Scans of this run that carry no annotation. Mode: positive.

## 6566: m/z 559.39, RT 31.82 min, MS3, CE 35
strong (>30%): 347.2065 454.3130 462.2999 541.2968
medium (5-30%): 240.0713 241.1542 324.3562 325.1577 328.1694 329.2213 330.2954 346.2770 355.3456 357.2757 426.2233 444.4189 452.3095 453.3114 460.4203 461.3282 471.7377 472.5253

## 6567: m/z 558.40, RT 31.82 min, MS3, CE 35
strong (>30%): 345.2431 453.2929 454.2996 461.2740 471.3937 540.3047 541.4265
medium (5-30%): 226.0201 241.0944 306.1300 323.3078 324.3206 328.2341 329.2346 346.2808 356.3140 425.2920 444.2539 452.3295 460.3419 462.3714 472.3568

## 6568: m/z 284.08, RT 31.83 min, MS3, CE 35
strong (>30%): 185.0335 239.0638

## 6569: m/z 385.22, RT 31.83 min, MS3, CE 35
strong (>30%): 201.0438 367.2800
medium (5-30%): 184.9704 239.1164 254.1657 284.1059 314.4081 324.2253 342.2886 357.2387
weak (<5%): 226.7040 272.3609 286.2199 295.4888 339.2899

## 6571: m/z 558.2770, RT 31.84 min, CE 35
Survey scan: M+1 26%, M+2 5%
strong (>30%): 374.2085
weak (<5%): 227.2157 411.2010 540.4071

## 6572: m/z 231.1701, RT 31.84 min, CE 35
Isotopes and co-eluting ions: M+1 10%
strong (>30%): 71.9013 132.0348 185.0211 213.0861
medium (5-30%): 86.0690

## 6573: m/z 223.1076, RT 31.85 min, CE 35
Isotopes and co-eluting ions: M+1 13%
strong (>30%): 166.0119 177.0940 204.9536

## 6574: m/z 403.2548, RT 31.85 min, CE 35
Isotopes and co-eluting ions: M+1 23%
strong (>30%): 219.1395 284.0210 385.2156
medium (5-30%): 184.9567 201.0519 239.1613
weak (<5%): 227.0961 230.9032 272.0738 367.1208 393.6591

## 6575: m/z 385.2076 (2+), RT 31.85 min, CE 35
strong (>30%): 213.1023 376.1603 557.2896 664.4451
medium (5-30%): 173.0056 185.0531 310.2083 332.7566 357.3278 362.6225 366.9256 367.8626 376.9119 379.3249 446.0555 449.6328 460.3124 469.6024 492.2422 535.4598 539.3556 671.4741

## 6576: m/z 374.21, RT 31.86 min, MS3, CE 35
strong (>30%): 227.0255
medium (5-30%): 199.1363 259.1515 277.1799 356.2752

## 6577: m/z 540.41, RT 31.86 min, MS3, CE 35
strong (>30%): 356.1927 393.2872 450.9683 471.5413 494.1143 512.4525 522.4346 523.5806
medium (5-30%): 222.7762 227.2457 236.3260 260.1852 281.1025 316.1377 338.2112 365.0671 383.2946 397.2563 411.2440 443.3634 452.4603 474.3966

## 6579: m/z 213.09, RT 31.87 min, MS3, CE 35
strong (>30%): 185.0719

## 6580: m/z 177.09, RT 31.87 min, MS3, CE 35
strong (>30%): 119.9388
weak (<5%): 149.0586

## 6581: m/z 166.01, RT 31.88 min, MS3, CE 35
strong (>30%): 119.9776
medium (5-30%): 148.9530

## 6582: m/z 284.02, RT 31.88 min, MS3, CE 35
strong (>30%): 184.9930 239.0362

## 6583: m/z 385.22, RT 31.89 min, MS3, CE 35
strong (>30%): 201.0614
medium (5-30%): 159.1533 185.2125 239.1116 254.2155 284.0486 314.2556 357.2515 367.2239
weak (<5%): 184.5934 199.1009 215.1622 226.3332 227.1340 272.2188 339.2591 341.3221 355.1898 368.2865 375.7425

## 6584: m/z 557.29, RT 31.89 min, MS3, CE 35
strong (>30%): 470.3958 539.3190
medium (5-30%): 460.3623
weak (<5%): 240.2000 323.1972 328.2990 341.4178 345.1136 424.4070 452.1885 495.3344 552.3190

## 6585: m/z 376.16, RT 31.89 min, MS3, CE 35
strong (>30%): 213.0931 270.2157 310.2146 359.2784
medium (5-30%): 150.7331 185.1796 216.9976 293.1346 302.2849 357.3820 367.7227

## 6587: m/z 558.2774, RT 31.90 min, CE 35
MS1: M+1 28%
strong (>30%): 374.1604
weak (<5%): 227.0208 411.2668

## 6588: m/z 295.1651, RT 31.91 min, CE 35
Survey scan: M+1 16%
strong (>30%): 182.0938 277.1188
medium (5-30%): 85.9776 249.1168

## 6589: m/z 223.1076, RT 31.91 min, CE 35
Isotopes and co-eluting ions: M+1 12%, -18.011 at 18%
strong (>30%): 166.0812 177.0121 205.0342

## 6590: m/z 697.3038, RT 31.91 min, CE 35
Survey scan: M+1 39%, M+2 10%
strong (>30%): 465.2007 550.2724 578.3654 679.2553
medium (5-30%): 293.1924 336.0960 397.2606 403.2578 419.1114 421.1884 447.1249 449.2122 514.3074 532.2419 533.2800 542.2151 560.3331 566.3836 584.2294 596.3171 635.3235 661.3948

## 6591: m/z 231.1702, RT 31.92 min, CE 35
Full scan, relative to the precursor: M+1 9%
strong (>30%): 72.0242 132.0288 185.0628 213.0188
medium (5-30%): 85.9960
weak (<5%): 120.0003 186.0440

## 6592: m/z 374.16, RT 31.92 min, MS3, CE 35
strong (>30%): 226.9970
medium (5-30%): 199.0623 259.1433 277.0838 356.2458

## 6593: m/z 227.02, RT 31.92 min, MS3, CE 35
strong (>30%): 199.1236
medium (5-30%): 69.8944

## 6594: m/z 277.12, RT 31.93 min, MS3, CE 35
strong (>30%): 231.0362 259.0166
medium (5-30%): 165.9814
weak (<5%): 249.1905

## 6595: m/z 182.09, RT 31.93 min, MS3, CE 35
strong (>30%): 165.0499
medium (5-30%): 136.0796

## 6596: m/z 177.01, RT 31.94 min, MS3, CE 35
strong (>30%): 120.0408

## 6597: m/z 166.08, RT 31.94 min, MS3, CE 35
strong (>30%): 119.9487
medium (5-30%): 148.9460

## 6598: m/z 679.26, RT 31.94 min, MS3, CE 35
strong (>30%): 566.2923 618.4389 635.3911 661.4383
medium (5-30%): 276.9586 290.0533 394.2759 397.3506 403.3313 421.2861 431.1566 465.2911 514.3429 533.4178 542.1801 550.3264 560.3571 578.4919 590.3675 643.5468 660.5049 662.3666

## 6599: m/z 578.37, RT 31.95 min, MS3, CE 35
strong (>30%): 336.2459 447.1013 465.2092 514.2518 532.3163 550.3444 560.2218
medium (5-30%): 180.6854 221.0640 291.1752 293.1169 308.0790 317.9051 397.2516 401.8303 403.3613 406.0974 419.3213 421.2094 475.2739 533.1883 542.1069

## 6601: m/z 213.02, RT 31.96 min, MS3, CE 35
strong (>30%): 185.0885
weak (<5%): 114.9905 168.7020 169.7167 198.6353

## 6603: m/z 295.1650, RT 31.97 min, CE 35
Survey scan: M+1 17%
strong (>30%): 182.0582 277.1219
medium (5-30%): 85.8964 249.2067
weak (<5%): 165.0374

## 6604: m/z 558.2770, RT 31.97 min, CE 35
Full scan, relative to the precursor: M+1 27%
strong (>30%): 374.1790
weak (<5%): 227.0819 411.2048 540.2701

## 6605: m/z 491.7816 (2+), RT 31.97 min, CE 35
strong (>30%): 399.8010
weak (<5%): 473.3856 474.3650 588.4390 798.4819

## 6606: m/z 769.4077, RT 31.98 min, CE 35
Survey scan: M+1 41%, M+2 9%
strong (>30%): 557.4041 558.3790 559.4440
weak (<5%): 666.4636 753.4721

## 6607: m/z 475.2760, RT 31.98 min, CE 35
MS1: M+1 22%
strong (>30%): 231.1643 249.0798 356.1152 457.2707
medium (5-30%): 213.1382 227.1039 456.2513
weak (<5%): 199.1996 328.2154 417.9725 465.9917

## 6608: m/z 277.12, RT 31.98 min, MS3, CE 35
strong (>30%): 231.0464 259.1268
medium (5-30%): 166.0433 249.1816
weak (<5%): 231.8987 241.2648

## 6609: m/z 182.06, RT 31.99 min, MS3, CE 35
strong (>30%): 165.0110
medium (5-30%): 136.0548

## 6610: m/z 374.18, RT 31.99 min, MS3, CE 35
strong (>30%): 227.0244
medium (5-30%): 199.1581 259.1507 277.1360 356.2138

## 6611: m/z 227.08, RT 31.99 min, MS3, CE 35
strong (>30%): 199.1087
weak (<5%): 69.9739

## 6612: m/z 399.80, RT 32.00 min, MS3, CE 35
strong (>30%): 183.1292 210.9749 326.2628 390.9105
medium (5-30%): 244.1769 345.3077 372.4920
weak (<5%): 129.1311 383.1765 391.6126

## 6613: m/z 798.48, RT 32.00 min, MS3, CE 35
strong (>30%): 427.2632 555.4462
medium (5-30%): 383.3389 399.6077 537.2908 588.4290 780.8178
weak (<5%): 261.0485 327.5117 473.3899

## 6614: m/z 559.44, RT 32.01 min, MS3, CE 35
strong (>30%): 453.5185 454.3754 462.3659 472.3810 541.3098
medium (5-30%): 240.3182 324.2930 325.2339 329.3277 330.0873 345.1027 346.2234 347.1520 356.2831 357.1693 365.2118 444.2427 452.1418 460.3904 461.2599 471.2003 542.1802

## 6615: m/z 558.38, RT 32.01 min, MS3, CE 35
strong (>30%): 452.4415 453.2785 454.3597 460.3889 461.3074 462.3632 471.3055 540.2645 541.3748
medium (5-30%): 240.0366 241.0528 324.2182 328.1866 329.3106 345.2683 346.2766 347.2627 355.1880 356.1901 425.3395 444.2677 472.3236

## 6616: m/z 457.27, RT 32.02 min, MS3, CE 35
strong (>30%): 213.0108 227.0681 231.0976 356.2538 439.2766
medium (5-30%): 199.0604 344.1562 354.2393 372.2438
weak (<5%): 185.0800 243.3294 396.2068 440.6254

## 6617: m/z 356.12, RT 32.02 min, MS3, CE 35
strong (>30%): 227.1306
medium (5-30%): 199.1368 338.2008
weak (<5%): 180.9870 242.9182 328.1960

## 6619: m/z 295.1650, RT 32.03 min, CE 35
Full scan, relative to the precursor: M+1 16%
strong (>30%): 181.9703 277.1783
medium (5-30%): 85.9948 249.1463 285.7484
weak (<5%): 164.9530

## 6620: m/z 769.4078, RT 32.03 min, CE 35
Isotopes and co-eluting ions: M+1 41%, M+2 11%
strong (>30%): 558.3413 559.4205
medium (5-30%): 557.3518
weak (<5%): 541.4360 666.4260 753.4168

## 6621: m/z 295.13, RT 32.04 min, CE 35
strong (>30%): 182.0959 277.0942
medium (5-30%): 86.0013 249.1387
weak (<5%): 266.9346 286.2379

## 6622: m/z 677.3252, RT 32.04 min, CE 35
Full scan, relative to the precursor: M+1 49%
strong (>30%): 459.3011
medium (5-30%): 531.3597 659.3333
weak (<5%): 313.1500 460.2031 513.2542

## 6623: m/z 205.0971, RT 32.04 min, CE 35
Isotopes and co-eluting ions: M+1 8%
strong (>30%): 188.0072

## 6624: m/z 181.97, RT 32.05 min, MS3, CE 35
strong (>30%): 165.0056
medium (5-30%): 135.9833

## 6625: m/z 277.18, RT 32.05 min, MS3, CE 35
strong (>30%): 166.0288 231.1048 259.0324
medium (5-30%): 249.0254
weak (<5%): 120.0679

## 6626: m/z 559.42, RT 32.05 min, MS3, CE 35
strong (>30%): 347.1380 454.3976 462.3342 541.3717
medium (5-30%): 240.1588 323.1857 324.2992 329.2564 330.3548 346.2720 355.2742 357.2670 425.5977 426.3859 443.6188 444.3754 452.3879 453.2493 460.1730 461.3576 471.1656 472.3279

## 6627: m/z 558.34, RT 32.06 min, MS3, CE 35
strong (>30%): 452.3513 453.3094 461.3179 471.2643 540.5021
medium (5-30%): 226.0883 227.0911 241.0290 323.2096 324.2250 328.1346 329.1603 345.2579 346.1957 355.2205 356.1904 425.2966 443.3490 460.4427 470.2686 539.8686 541.4045

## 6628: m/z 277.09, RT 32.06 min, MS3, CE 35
strong (>30%): 166.0548 231.0249 259.0860
medium (5-30%): 249.2244
weak (<5%): 240.9405

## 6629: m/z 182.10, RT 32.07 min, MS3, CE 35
strong (>30%): 164.9238
medium (5-30%): 135.9904

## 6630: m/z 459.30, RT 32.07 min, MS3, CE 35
strong (>30%): 295.1906 313.1718 441.3077
medium (5-30%): 224.1250 242.2171 267.1309 285.1900 287.2952 335.1701 406.2882 411.3123 423.2577 442.3355
weak (<5%): 147.1762 218.1579 238.1036 305.1445 331.0897 344.2513 362.2937 378.2330 424.2090

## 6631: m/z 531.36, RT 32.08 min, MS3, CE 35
strong (>30%): 513.3508
medium (5-30%): 358.9839 456.0643 485.2463 495.2352 496.0875 503.4202
weak (<5%): 313.3339 371.3710 377.1338 414.3603 415.9224 439.0860 468.5661

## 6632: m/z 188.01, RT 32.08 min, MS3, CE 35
strong (>30%): 145.9516
medium (5-30%): 144.1069
weak (<5%): 170.0762

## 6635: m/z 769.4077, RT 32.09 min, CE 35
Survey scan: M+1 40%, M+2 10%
strong (>30%): 557.3320
weak (<5%): 664.5606

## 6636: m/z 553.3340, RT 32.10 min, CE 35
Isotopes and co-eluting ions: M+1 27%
strong (>30%): 341.2171
weak (<5%): 443.9993

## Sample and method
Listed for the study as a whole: food metagenome, blank sample
Acquired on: LTQ-FT (Thermo Fisher Scientific)
Sample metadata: food: Natto; organism: food metagenome
Study: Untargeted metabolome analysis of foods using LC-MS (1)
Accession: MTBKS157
